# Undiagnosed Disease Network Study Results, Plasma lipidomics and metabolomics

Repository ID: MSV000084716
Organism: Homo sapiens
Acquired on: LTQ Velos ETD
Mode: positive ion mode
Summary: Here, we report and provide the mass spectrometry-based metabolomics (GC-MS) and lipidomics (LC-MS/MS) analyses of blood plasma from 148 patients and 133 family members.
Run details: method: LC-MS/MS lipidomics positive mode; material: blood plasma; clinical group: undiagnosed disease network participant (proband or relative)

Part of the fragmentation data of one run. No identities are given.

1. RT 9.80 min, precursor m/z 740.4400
184.073[0.44],213.125[0.15],309.280[0.09],369.183[1.00],447.170[0.31],548.270[0.07],549.278[0.17],550.276[0.05],621.310[0.05]

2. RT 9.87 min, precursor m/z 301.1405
123.132[0.05],240.247[1.00],241.256[0.09],245.025[0.04],255.269[0.06],282.983[0.16],283.922[0.10],301.138[0.99]

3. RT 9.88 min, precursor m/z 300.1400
214.059[0.06],240.148[0.04],265.275[0.04],268.220[0.05],282.022[0.21],283.219[1.00]

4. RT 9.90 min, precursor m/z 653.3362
181.026[0.15],277.820[0.05],310.283[0.08],329.098[0.09],353.187[0.16],354.192[0.16],355.195[0.09],369.183[1.00],409.064[0.09],447.169[0.28],541.157[0.38],597.220[0.80],621.314[0.06],653.341[0.15]

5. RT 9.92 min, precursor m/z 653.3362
369.252[1.00],447.238[0.27],595.294[0.05],596.278[0.09],597.237[0.70],621.395[0.06],635.342[0.11],636.419[0.08]

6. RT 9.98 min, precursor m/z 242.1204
137.940[0.09],152.108[0.14],164.113[0.15],169.121[0.10],182.154[0.43],184.135[0.11],185.054[0.09],196.132[0.20],197.186[0.13],198.992[0.09],200.168[0.17],210.191[0.08],224.163[1.00],233.233[0.10]

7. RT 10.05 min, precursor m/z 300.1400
91.059[0.10],114.072[0.07],140.165[0.06],155.077[0.13],212.246[0.13],239.932[0.15],242.045[0.18],254.301[0.10],255.117[0.06],258.220[0.09],264.157[0.06],281.179[0.11],282.086[0.27],283.033[1.00]

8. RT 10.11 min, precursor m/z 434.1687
163.060[0.11],237.079[1.00]

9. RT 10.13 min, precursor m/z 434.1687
237.037[0.27],385.021[1.00],415.326[0.06],416.352[0.15],417.058[0.21]

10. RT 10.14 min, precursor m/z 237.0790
97.075[0.04],104.066[0.23],108.973[0.05],123.105[0.07],163.080[0.05],177.139[0.17],179.159[0.09],191.213[0.05],195.147[0.09],201.202[0.05],219.184[1.00]

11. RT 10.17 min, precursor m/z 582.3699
375.102[0.54],431.151[1.00],470.193[0.10],487.196[0.50],526.210[0.81]

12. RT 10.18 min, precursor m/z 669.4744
164.929[0.57],262.046[0.22],315.804[0.21],328.835[1.00],360.785[0.22],369.183[0.93],389.265[0.49],476.924[0.21],512.279[0.20],557.206[0.37],582.367[0.45],613.269[0.76],640.957[0.24],658.266[0.20]

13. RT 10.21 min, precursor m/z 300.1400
101.080[0.08],131.938[0.13],152.142[0.11],181.096[0.10],211.223[0.07],222.910[0.08],226.212[0.13],239.166[0.14],240.081[0.08],258.137[0.09],264.168[0.11],273.078[0.09],282.178[0.56],283.067[1.00]

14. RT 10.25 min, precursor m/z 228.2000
175.106[0.40],193.137[0.95],210.252[0.17],211.135[1.00]

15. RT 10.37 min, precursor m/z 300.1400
97.064[0.18],101.092[0.12],102.127[0.15],113.999[0.14],142.000[0.32],168.057[0.13],222.225[0.08],237.049[0.12],239.223[0.10],240.920[0.18],265.114[0.51],282.338[1.00],283.103[0.84],283.823[0.10]

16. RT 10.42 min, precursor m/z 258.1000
95.115[0.05],97.058[0.06],104.049[0.06],173.186[0.07],183.921[0.10],198.123[0.19],201.002[0.09],216.233[0.06],225.176[0.05],226.185[0.06],240.162[0.40],241.131[1.00]

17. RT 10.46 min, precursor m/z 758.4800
281.117[0.07],429.125[0.06],502.990[0.09],575.441[0.06],673.298[0.06],699.413[1.00],700.941[0.06],702.271[0.12],740.516[0.08]

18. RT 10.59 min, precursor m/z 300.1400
81.089[0.19],109.089[0.12],114.002[0.20],125.014[0.13],239.271[0.16],240.189[0.27],242.158[0.43],244.190[0.21],259.113[0.17],264.095[0.21],265.193[0.36],282.278[1.00],283.180[0.91],284.139[0.30]

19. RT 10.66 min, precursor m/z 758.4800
281.073[0.83],374.278[0.20],429.140[0.17],503.140[0.61],505.256[0.85],673.197[0.60],674.091[0.20],698.038[0.18],698.878[0.57],699.722[1.00],700.808[0.43],726.394[0.20],740.441[0.46],741.450[0.35]

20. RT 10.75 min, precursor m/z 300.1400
111.052[0.13],132.913[0.05],148.105[0.10],152.048[0.06],159.922[0.10],168.109[0.17],185.225[0.09],204.121[0.07],222.193[0.12],229.161[0.06],265.195[0.30],268.166[0.12],282.151[0.30],283.289[1.00]

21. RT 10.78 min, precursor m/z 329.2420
137.040[0.13],181.220[0.18],183.068[0.18],186.118[0.13],187.042[0.16],197.147[0.25],239.209[0.13],253.039[0.26],255.149[0.55],268.200[0.66],269.214[0.13],283.345[0.18],311.225[1.00],312.365[0.30]

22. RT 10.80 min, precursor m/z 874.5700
590.255[0.21],642.343[0.18],732.424[0.26],784.572[0.20],789.394[0.50],811.060[0.17],814.413[0.32],816.465[0.19],831.773[0.17],838.640[0.20],839.622[0.30],856.385[1.00],857.483[0.47],874.562[0.80]

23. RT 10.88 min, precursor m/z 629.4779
309.333[0.54],351.185[0.24],544.167[0.21],545.099[0.17],569.324[0.28],570.592[0.19],571.383[0.36],573.372[0.60],574.434[0.21],593.255[0.22],597.479[0.27],610.718[0.38],611.493[1.00],612.526[0.58]

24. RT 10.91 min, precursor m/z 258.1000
107.078[0.06],117.115[0.05],137.101[0.08],155.107[0.05],168.185[0.09],174.168[0.06],182.135[0.05],183.979[0.05],197.985[0.06],223.164[0.04],230.153[0.11],239.986[0.27],241.124[1.00]

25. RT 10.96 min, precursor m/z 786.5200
444.334[0.15],481.198[0.17],568.297[0.27],650.425[0.21],700.633[0.23],701.361[1.00],702.507[0.33],705.482[0.46],730.474[0.53],742.197[0.17],751.834[0.16],767.557[0.17],768.366[0.47],769.560[0.56]

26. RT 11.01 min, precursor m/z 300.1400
139.922[0.06],164.198[0.05],165.043[0.14],170.083[0.07],180.198[0.13],186.796[0.08],215.073[0.14],238.100[0.14],241.100[0.11],245.017[0.13],254.886[0.06],258.305[0.14],282.332[0.51],283.265[1.00]

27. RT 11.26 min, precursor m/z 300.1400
139.111[0.10],176.107[0.17],182.226[0.13],192.155[0.17],196.103[0.09],198.838[0.31],212.229[0.10],223.142[0.11],241.181[0.10],242.254[0.17],254.251[0.13],268.231[0.15],282.240[1.00],283.176[0.66]

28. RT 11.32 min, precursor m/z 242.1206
111.078[0.11],137.029[0.06],164.945[0.05],182.114[0.38],183.116[0.17],197.896[0.07],200.118[0.13],206.145[0.12],207.049[0.10],210.078[0.05],212.167[0.11],224.092[1.00],225.112[0.44],232.009[0.06]

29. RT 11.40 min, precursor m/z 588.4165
358.161[0.11],424.283[0.10],445.149[0.13],493.015[0.16],500.445[0.16],501.284[0.52],503.065[0.22],525.272[0.16],528.342[0.10],566.953[0.12],569.536[0.12],570.413[0.94],571.347[0.49],588.420[1.00]

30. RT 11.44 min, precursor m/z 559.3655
279.158[0.07],333.290[0.09],375.287[0.07],389.316[0.07],403.329[0.07],417.335[0.11],429.243[0.08],447.341[0.11],461.309[0.09],475.322[0.10],503.195[0.78],523.373[0.44],540.440[0.08],541.387[1.00]

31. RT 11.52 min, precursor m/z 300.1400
99.045[0.13],102.006[0.08],114.084[0.12],164.940[0.11],169.095[0.08],174.971[0.07],254.201[0.09],264.196[0.10],265.116[0.09],270.014[0.25],272.118[0.21],281.180[0.10],282.278[1.00],283.120[0.69]

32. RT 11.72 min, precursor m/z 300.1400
83.958[0.15],96.858[0.09],156.045[0.11],190.071[0.07],217.043[0.09],226.111[0.09],236.127[0.12],240.073[0.23],254.190[0.12],255.062[0.10],258.216[0.22],264.019[0.08],282.148[0.46],283.122[1.00]

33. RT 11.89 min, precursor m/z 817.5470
219.069[0.10],576.113[1.00],632.138[1.00],688.108[0.16]

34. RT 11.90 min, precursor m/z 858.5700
469.011[0.04],558.965[0.05],575.178[0.06],623.741[0.05],761.361[0.07],773.428[0.22],774.139[0.05],779.660[0.05],782.646[0.05],801.540[0.16],802.394[1.00],811.108[0.07],823.649[0.06],840.556[0.05]

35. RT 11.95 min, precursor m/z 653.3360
227.047[0.03],229.099[0.03],281.130[0.04],283.109[0.11],311.141[0.08],313.120[0.03],337.193[0.05],339.172[0.02],367.204[0.09],447.170[0.03],541.211[0.09],597.275[0.51],653.338[1.00]

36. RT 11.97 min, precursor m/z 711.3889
625.529[0.11],626.396[0.36],651.432[0.04],653.301[1.00],693.464[0.08]

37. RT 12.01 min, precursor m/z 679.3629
547.246[0.14],559.468[0.20],593.670[0.26],594.475[0.29],619.525[0.53],621.426[0.24],623.370[0.27],633.705[0.14],635.318[0.13],644.568[0.19],647.835[0.16],660.526[0.27],661.439[1.00],662.466[0.83]

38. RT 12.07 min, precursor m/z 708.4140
184.139[0.04],462.185[0.05],588.389[0.06],619.314[0.09],621.232[1.00],622.387[0.07],690.595[0.10],691.475[0.05]

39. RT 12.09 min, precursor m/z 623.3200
147.117[0.05],148.120[0.02],244.998[0.04],295.109[0.02],321.028[0.02],377.092[0.04],378.094[0.04],433.154[0.24],434.157[0.39],435.159[0.11],566.250[0.02],623.317[1.00]

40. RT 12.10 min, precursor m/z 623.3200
272.175[0.15],279.057[0.08],336.146[0.11],377.044[0.11],378.023[0.10],433.092[0.61],434.094[0.92],435.097[0.19],454.060[0.10],509.192[0.09],510.146[0.31],511.129[0.41],566.197[0.45],567.194[1.00]

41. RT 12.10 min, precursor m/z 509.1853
222.964[0.12],236.963[0.05],237.998[0.05],279.022[0.08],396.956[0.05],453.022[1.00],460.000[0.22]

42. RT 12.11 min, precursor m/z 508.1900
237.002[0.36],453.033[0.28],459.025[1.00]

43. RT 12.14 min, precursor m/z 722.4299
255.145[0.09],471.091[0.08],552.364[0.10],621.632[0.10],637.149[0.15],640.201[0.08],646.635[0.09],659.263[0.29],662.419[0.25],663.352[0.13],703.721[0.10],704.506[0.41],705.402[1.00],713.972[0.11]

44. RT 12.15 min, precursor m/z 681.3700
262.241[0.16],341.332[0.10],500.449[0.08],518.479[0.17],546.743[0.12],596.566[0.10],620.509[0.10],621.470[0.64],622.303[1.00],623.126[0.22],625.320[0.10],650.976[0.08],663.470[0.20],673.144[0.30]

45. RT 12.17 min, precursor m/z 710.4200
621.226[0.10],623.319[0.14],625.306[1.00],625.985[0.10],650.444[0.04],652.322[0.05],692.364[0.07],693.480[0.18],699.735[0.05]

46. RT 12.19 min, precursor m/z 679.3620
137.141[0.23],204.012[0.30],416.375[0.60],476.366[0.49],536.734[0.28],546.456[0.23],547.302[0.27],567.185[0.51],587.398[0.22],593.304[0.26],616.336[0.35],660.697[0.39],661.586[0.76],662.561[1.00]

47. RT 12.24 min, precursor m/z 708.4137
138.826[0.09],553.234[0.09],621.195[1.00],622.248[0.19],623.361[0.59],625.637[0.13],626.618[0.09],628.253[0.07],648.578[0.25],649.449[0.12],650.488[0.12],664.396[0.07],690.626[0.31],691.257[0.28]

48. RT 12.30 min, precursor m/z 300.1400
126.921[0.10],168.191[0.16],201.207[0.27],217.115[0.18],230.179[0.17],234.161[0.35],239.085[0.12],244.179[0.78],255.294[0.17],258.099[0.15],265.212[0.13],282.132[1.00],283.164[0.77],287.172[0.30]

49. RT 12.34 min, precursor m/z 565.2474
271.048[0.11],279.131[0.11],335.147[0.19],453.087[0.09],479.962[0.08],505.095[0.17],507.221[0.11],509.064[1.00],519.197[0.09],529.521[0.11],533.433[0.07],546.381[0.20],547.344[0.48],548.298[0.33]

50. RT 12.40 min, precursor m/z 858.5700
664.507[0.22],673.023[0.24],722.376[0.53],759.649[0.24],761.372[0.80],773.171[1.00],773.895[0.37],798.573[0.27],800.451[0.28],822.612[0.25],831.609[0.25],839.641[0.25],840.561[0.83],841.466[0.41]

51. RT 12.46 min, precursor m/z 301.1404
83.109[0.05],164.920[0.05],170.940[0.06],240.213[1.00],241.155[0.07],242.215[0.06],245.220[0.05],269.218[0.07],273.055[0.05],283.188[0.11]

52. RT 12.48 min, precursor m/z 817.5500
184.101[0.09],576.309[0.11],632.264[0.15],688.234[1.00],732.485[0.07],743.457[0.07],744.464[0.28],757.658[0.04],799.327[0.14],800.490[0.18],817.560[0.11]

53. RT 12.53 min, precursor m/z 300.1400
98.088[0.05],137.001[0.08],154.099[0.04],173.114[0.04],213.250[0.04],225.273[0.10],226.202[0.06],235.083[0.05],240.193[0.08],256.183[0.04],264.087[0.15],282.190[0.37],283.048[0.90],300.138[1.00]

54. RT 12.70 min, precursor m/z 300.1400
97.005[0.12],113.999[0.07],152.040[0.15],164.019[0.07],168.040[0.16],195.032[0.06],212.135[0.10],236.910[0.21],240.267[0.08],242.119[0.08],264.082[0.14],265.226[0.07],282.167[0.46],283.152[1.00]

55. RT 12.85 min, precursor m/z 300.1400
167.034[0.10],167.936[0.37],172.190[0.11],187.941[0.16],194.239[0.12],225.266[0.20],242.167[0.19],256.200[0.12],258.003[0.14],264.231[0.16],272.204[0.15],282.187[1.00],283.077[0.99],283.720[0.14]

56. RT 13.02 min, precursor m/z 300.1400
124.951[0.10],144.004[0.07],153.005[0.08],175.070[0.15],202.102[0.09],207.026[0.08],226.951[0.16],238.188[0.09],246.119[0.12],254.247[0.21],255.270[0.11],258.046[0.18],282.151[0.96],283.118[1.00]

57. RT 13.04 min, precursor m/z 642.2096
102.123[0.11],191.241[0.11],223.063[0.14],227.979[0.13],237.079[0.60],281.050[0.26],285.009[0.15],302.776[0.13],328.835[0.25],355.070[1.00],441.803[0.13],571.957[0.11],577.657[0.12],624.432[0.16]

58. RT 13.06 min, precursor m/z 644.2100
133.086[1.00],151.828[0.43],162.881[0.49],237.079[0.58],244.059[0.54],253.724[0.51],272.190[0.48],289.858[0.49],352.274[0.53],357.067[0.56],519.524[0.45],543.694[0.58],582.116[0.56],617.265[0.44]

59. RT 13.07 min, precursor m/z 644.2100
354.978[0.19],356.989[0.29],371.007[0.27],372.083[0.14],373.042[0.31],445.112[0.08],447.066[0.22],459.181[0.10],578.994[0.08],594.052[0.21],595.006[1.00],608.914[0.26],626.400[0.13],627.368[0.16]

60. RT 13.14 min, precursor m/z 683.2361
357.100[0.36],381.269[0.21],547.046[0.27],553.347[0.40],597.994[0.75],598.953[0.34],609.281[0.28],623.110[0.61],625.222[1.00],627.311[0.48],647.100[0.33],648.451[0.23],664.914[0.51],665.589[0.88]
